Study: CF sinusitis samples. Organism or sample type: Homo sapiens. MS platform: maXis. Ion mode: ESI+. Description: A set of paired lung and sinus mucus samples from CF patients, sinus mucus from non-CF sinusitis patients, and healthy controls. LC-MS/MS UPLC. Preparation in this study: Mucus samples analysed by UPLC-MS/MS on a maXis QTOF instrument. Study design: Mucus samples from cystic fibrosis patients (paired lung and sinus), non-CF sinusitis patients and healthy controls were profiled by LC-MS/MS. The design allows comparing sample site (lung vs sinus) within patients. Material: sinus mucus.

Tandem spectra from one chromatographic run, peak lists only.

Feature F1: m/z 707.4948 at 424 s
707.4951 100
705.5600 4
694.4445 4
647.3969 4
616.7278 4
528.8010 4
525.4744 4
517.3943 4
484.9148 5
434.8202 5
396.0195 4
369.1251 5
205.1436 4
185.0709 4
184.0730 14
158.9688 4
156.9951 4
133.0808 4

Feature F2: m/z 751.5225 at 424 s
751.5198 100
711.7533 7
684.7394 8
602.7516 7
588.7956 8
573.7820 7
549.2881 10
535.7111 8
493.8477 7
475.8419 7
463.2068 7
421.9727 8
361.2752 8
313.1733 8
300.9608 7
215.1833 8
193.1192 11
184.0771 10

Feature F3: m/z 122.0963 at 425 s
107.0718 52
106.0656 100

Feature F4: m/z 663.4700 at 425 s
663.4695 100
621.7794 3
608.3052 3
596.7372 3
584.7750 3
535.7848 3
514.2573 3
477.3322 4
461.1189 4
439.8228 4
437.2139 4
389.1346 4
380.3475 3
375.2722 3
251.1565 3
191.1303 3
184.0705 4
147.1016 3

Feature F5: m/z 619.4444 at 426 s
619.4410 100
617.1942 4
614.5156 4
509.2823 4
507.4964 5
491.8286 4
490.8184 4
477.2669 4
464.2849 5
451.3249 5
448.8212 5
412.2947 4
404.8566 3
229.1475 6
228.1514 4
161.1190 5
133.0831 9
109.0760 6

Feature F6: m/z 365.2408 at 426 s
359.2090 64
345.2145 58
339.9102 74
320.8911 67
300.8923 54
297.9164 78
293.1880 70
266.8978 54
249.8807 75
226.0250 68
211.0692 67
188.9177 97
188.0420 64
186.9193 88
177.0376 75
175.1098 100
158.9668 74
137.0567 91

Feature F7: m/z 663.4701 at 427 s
663.4714 100
622.7772 5
602.7956 3
602.3217 3
564.7789 3
547.2889 4
531.3440 3
516.9326 3
506.8286 3
496.8642 3
397.0301 3
385.2537 3
306.2108 3
187.1198 5
184.0732 4
178.1223 3
165.0993 4
143.0839 5

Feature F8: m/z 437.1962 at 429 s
437.1977 100
396.8445 37
379.0445 47
372.8972 42
371.1583 70
368.8942 40
358.8734 38
351.3129 48
343.2132 41
339.2257 41
336.8424 34
311.3375 46
309.8854 34
280.8449 50
214.9206 36
184.0813 38
163.0166 34
132.9867 33

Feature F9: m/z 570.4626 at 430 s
567.6914 21
481.3190 27
457.3317 24
430.2920 26
410.0751 20
379.8508 28
371.2350 21
359.1977 18
353.2142 34
341.8540 18
340.9237 19
308.1501 23
306.8589 23
215.1249 20
177.1101 35
140.0788 22
133.0847 100
104.1079 23

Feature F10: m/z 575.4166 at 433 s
575.4141 100
510.8870 30
469.8568 33
469.2099 31
461.8243 36
443.8011 27
433.2446 26
416.8291 25
408.8267 25
407.8615 25
394.9508 29
394.8559 26
354.8843 32
337.1127 39
331.8677 42
307.8672 39
184.0778 33
107.9709 34

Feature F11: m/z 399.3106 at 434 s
399.3112 100
367.8567 11
363.9812 9
362.8430 10
339.4041 9
339.2281 10
299.8638 13
276.9033 9
270.9414 9
262.8813 9
219.0719 10
217.1027 9
200.8816 9
188.9163 9
163.0116 11
135.0025 9
116.1116 9
104.1059 13

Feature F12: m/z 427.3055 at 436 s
427.3033 100
386.8844 35
384.1646 30
363.2260 30
353.2441 30
351.8577 32
332.8618 37
317.1303 32
312.9283 37
311.2954 33
269.9138 31
264.2804 36
254.9619 28
233.0898 31
227.9049 33
153.0922 28
138.0791 36
109.1030 44
